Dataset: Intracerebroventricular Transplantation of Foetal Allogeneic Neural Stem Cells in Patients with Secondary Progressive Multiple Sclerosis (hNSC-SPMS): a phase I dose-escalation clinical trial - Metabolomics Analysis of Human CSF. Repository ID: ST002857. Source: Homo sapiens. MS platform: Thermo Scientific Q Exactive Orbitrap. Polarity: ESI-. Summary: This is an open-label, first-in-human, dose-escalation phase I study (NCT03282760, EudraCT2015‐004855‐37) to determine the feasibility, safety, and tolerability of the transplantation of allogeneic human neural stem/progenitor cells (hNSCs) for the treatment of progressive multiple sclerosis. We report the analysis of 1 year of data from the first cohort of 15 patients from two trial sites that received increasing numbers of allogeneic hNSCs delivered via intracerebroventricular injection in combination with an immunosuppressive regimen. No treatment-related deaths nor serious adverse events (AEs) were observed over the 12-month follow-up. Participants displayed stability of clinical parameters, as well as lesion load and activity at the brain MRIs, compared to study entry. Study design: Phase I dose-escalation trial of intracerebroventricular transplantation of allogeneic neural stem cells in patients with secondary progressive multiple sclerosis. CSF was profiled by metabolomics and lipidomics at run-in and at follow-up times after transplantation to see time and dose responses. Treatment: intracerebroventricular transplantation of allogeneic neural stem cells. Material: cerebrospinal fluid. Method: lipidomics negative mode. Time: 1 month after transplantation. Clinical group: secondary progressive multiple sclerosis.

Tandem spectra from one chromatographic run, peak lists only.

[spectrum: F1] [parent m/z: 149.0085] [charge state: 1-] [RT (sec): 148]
59.9660 | 0.01
74.9893 | 0.07
92.9999 | 0.07
149.0085 | 1.00

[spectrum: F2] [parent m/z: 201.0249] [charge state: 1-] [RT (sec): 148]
59.0124 | 1.00
157.0343 | 0.06
159.0140 | 0.06
201.0251 | 0.13

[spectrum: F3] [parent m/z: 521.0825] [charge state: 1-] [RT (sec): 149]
59.0125 | 0.25
89.0413 | 0.54
95.8632 | 0.27
130.1148 | 0.25
146.9383 | 0.24
282.9958 | 0.43
299.0264 | 0.42
340.9827 | 1.00
371.0656 | 0.32
431.0309 | 0.59
521.0834 | 0.68

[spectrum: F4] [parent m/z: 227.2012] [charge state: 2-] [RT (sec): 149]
51.5472 | 0.04
54.7583 | 0.03
56.3037 | 0.04
86.3583 | 0.04
99.3520 | 0.05
111.4939 | 0.04
113.1350 | 0.05
151.0049 | 0.06
161.1768 | 0.04
192.0804 | 0.04
210.9917 | 0.04
227.2013 | 1.00
245.0355 | 0.06

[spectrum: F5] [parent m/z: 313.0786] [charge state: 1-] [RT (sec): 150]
74.9893 | 0.11
91.0207 | 1.00
92.9999 | 0.14
223.0283 | 0.03

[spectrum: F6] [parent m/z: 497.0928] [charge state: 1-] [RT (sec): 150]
62.9423 | 0.83
100.9113 | 0.85
124.1025 | 0.90
183.1010 | 0.89
280.7843 | 0.99
370.6585 | 1.00
415.0383 | 0.92

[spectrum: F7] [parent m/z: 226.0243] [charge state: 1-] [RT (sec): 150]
55.9165 | 0.01
59.0119 | 0.01
69.0419 | 0.01
72.9800 | 0.01
74.9893 | 0.02
75.9890 | 0.01
76.9862 | 0.01
79.0553 | 0.01
92.9998 | 0.02
93.9991 | 0.01
94.9967 | 0.01
106.0828 | 0.01
150.0084 | 0.02
151.0055 | 0.01
152.0050 | 0.01
209.9754 | 0.02
209.9941 | 0.02
226.0259 | 1.00

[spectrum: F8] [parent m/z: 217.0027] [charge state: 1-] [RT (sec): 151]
59.0124 | 1.00
174.9915 | 0.42
217.0028 | 0.15

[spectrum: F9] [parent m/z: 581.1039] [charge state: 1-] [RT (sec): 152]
52.9633 | 0.13
59.0124 | 0.39
95.9752 | 0.17
139.0287 | 0.16
223.0280 | 0.29
248.0260 | 0.15
282.9941 | 0.26
299.0270 | 1.00
302.7729 | 0.17
340.9832 | 0.20
433.9048 | 0.20
521.0877 | 0.20

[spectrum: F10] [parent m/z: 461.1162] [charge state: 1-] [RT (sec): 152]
89.0414 | 0.98
223.0275 | 0.03
264.9850 | 0.04
281.0160 | 0.32
282.9953 | 0.07
339.0033 | 0.17
355.0349 | 0.08
357.0142 | 0.03
371.0661 | 1.00
445.0851 | 0.10
461.1179 | 0.03

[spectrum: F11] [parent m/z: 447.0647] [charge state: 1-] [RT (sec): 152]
59.0125 | 0.04
78.0735 | 0.04
83.0789 | 0.03
87.0999 | 0.03
89.0415 | 0.46
91.0384 | 0.04
123.8772 | 0.04
145.9640 | 0.03
208.9765 | 0.16
217.2672 | 0.03
223.0283 | 0.32
225.0074 | 1.00
266.9635 | 0.06
304.8427 | 0.04
340.9898 | 0.05
357.0109 | 0.37
358.9917 | 0.05

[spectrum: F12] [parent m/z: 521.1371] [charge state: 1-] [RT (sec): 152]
59.0124 | 0.41
89.0414 | 0.79
208.9760 | 0.04
266.9639 | 0.04
281.0159 | 0.25
282.9954 | 0.16
299.0262 | 0.23
339.0031 | 0.14
340.9828 | 0.32
355.0352 | 0.05
371.0663 | 1.00
389.0770 | 0.04
398.9705 | 0.04
415.0024 | 0.09
431.0325 | 0.18
445.0841 | 0.09
449.0441 | 0.05
461.1173 | 0.13

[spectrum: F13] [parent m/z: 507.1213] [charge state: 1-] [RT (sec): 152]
59.0124 | 0.09
89.0414 | 0.44
223.0301 | 0.05
225.0070 | 0.21
244.0580 | 0.06
281.0164 | 0.25
282.9970 | 0.06
299.0233 | 0.05
339.0026 | 0.12
371.0657 | 1.00
384.3005 | 0.04
416.9867 | 0.06
445.0845 | 0.10
461.1184 | 0.16

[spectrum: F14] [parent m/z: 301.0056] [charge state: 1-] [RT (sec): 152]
120.1090 | 0.19
186.2411 | 0.17
210.9553 | 0.31
282.9951 | 0.71
284.9957 | 1.00
301.0061 | 0.68

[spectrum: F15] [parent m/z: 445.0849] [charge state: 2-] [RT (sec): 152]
89.0414 | 1.00
282.9954 | 0.13
339.0033 | 0.10
355.0352 | 0.45
357.0150 | 0.07
445.0850 | 0.44

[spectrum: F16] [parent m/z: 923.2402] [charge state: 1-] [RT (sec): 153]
89.0414 | 0.42
281.0159 | 0.17
282.9950 | 0.08
299.0264 | 0.11
339.0034 | 0.10
355.0351 | 0.06
371.0661 | 1.00
445.0851 | 0.12
461.1165 | 0.35

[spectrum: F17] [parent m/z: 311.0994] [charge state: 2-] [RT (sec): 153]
53.5106 | 0.12
54.1596 | 0.14
57.3396 | 0.14
58.1654 | 0.17
65.8187 | 0.15
83.4574 | 0.14
89.0415 | 0.74
125.9652 | 0.17
174.0545 | 0.17
221.0484 | 0.18
275.8142 | 0.16
279.0367 | 0.25
297.0453 | 0.17
299.0208 | 0.15
300.5232 | 0.19
311.0989 | 1.00
333.9282 | 0.16

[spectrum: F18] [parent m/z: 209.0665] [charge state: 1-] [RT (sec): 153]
74.9895 | 0.04
149.0085 | 1.00
167.0190 | 0.09

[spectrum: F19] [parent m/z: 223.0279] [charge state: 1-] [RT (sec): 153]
74.9894 | 0.05
92.9998 | 0.03
149.0086 | 0.04
206.9973 | 0.02
223.0280 | 1.00

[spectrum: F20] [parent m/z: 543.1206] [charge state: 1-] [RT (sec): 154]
62.0868 | 0.06
81.0266 | 0.05
89.0413 | 0.73
204.2417 | 0.07
279.0391 | 0.07
281.0150 | 0.30
321.0518 | 0.08
339.0038 | 0.17
355.0325 | 0.11
371.0665 | 1.00
408.1746 | 0.08
445.0865 | 0.15
461.1186 | 0.19
506.7052 | 0.07

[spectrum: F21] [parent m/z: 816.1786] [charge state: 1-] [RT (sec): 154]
89.0415 | 1.00
345.8708 | 0.29
483.7013 | 0.28
490.9997 | 0.54
492.0019 | 0.48
492.2346 | 0.27
717.5559 | 0.35

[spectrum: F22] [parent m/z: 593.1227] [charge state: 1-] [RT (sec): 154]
57.0195 | 0.04
89.0414 | 1.00
96.0429 | 0.04
103.9195 | 0.05
131.0691 | 0.05
158.1886 | 0.05
163.0613 | 0.07
180.2221 | 0.04
259.1678 | 0.06
336.9976 | 0.05
340.9825 | 0.24
347.0892 | 0.05
415.0015 | 0.10
431.0324 | 0.26
496.9962 | 0.05
593.1200 | 0.33

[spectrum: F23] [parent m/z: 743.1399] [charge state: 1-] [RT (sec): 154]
60.8894 | 0.10
89.0368 | 0.13
89.0414 | 0.70
368.7974 | 0.13
378.8160 | 0.14
402.9346 | 0.13
490.9997 | 1.00
514.8436 | 0.14
563.0425 | 0.26
610.0301 | 0.14
653.0902 | 0.50

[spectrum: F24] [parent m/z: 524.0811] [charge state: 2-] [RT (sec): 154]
53.5184 | 0.09
59.0124 | 0.61
61.9870 | 1.00
65.4727 | 0.08
80.5206 | 0.09
82.3612 | 0.10
89.0414 | 0.76
90.0406 | 0.12
91.0385 | 0.11
174.8163 | 0.11
177.9208 | 0.11
179.3273 | 0.11
218.4344 | 0.11
235.3571 | 0.11
343.9824 | 0.29
372.0681 | 0.21
373.0650 | 0.30
374.0644 | 0.57
434.0291 | 0.31
448.0841 | 0.17
464.1151 | 0.13
524.0817 | 0.43

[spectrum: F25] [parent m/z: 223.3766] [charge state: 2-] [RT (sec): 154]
74.9893 | 1.00
92.1582 | 0.08
93.0000 | 0.50
149.0084 | 0.68
206.9961 | 0.33
241.0385 | 0.22
242.0395 | 0.12

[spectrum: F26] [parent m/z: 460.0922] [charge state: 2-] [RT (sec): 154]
89.0415 | 0.92
97.0015 | 0.03
223.0288 | 0.04
264.9850 | 0.04
281.0155 | 0.26
282.9959 | 0.08
339.0040 | 0.16
346.5385 | 0.03
355.0363 | 0.06
366.8023 | 0.04
371.0665 | 1.00
445.0849 | 0.11
474.4747 | 0.04

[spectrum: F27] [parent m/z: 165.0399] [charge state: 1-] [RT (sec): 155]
74.9893 | 0.07
91.0207 | 0.04
92.9999 | 0.05
149.0085 | 1.00
165.0399 | 0.16

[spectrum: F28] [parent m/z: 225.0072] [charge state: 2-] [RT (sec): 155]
74.9894 | 1.00
76.9862 | 0.40
93.0001 | 0.58
94.9969 | 0.20
149.0090 | 0.50
151.0050 | 0.48
208.9750 | 0.42
208.9938 | 0.78
243.0358 | 0.46

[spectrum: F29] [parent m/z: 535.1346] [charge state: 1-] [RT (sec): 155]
69.9048 | 0.10
78.0996 | 0.12
89.0414 | 0.86
95.0219 | 0.12
129.0576 | 0.14
245.1822 | 0.14
339.0041 | 0.15
355.0332 | 0.38
445.0843 | 1.00

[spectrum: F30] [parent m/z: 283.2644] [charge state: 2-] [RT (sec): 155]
74.9893 | 0.03
92.9999 | 0.03
149.0085 | 0.04
223.0280 | 1.00
283.2645 | 0.21
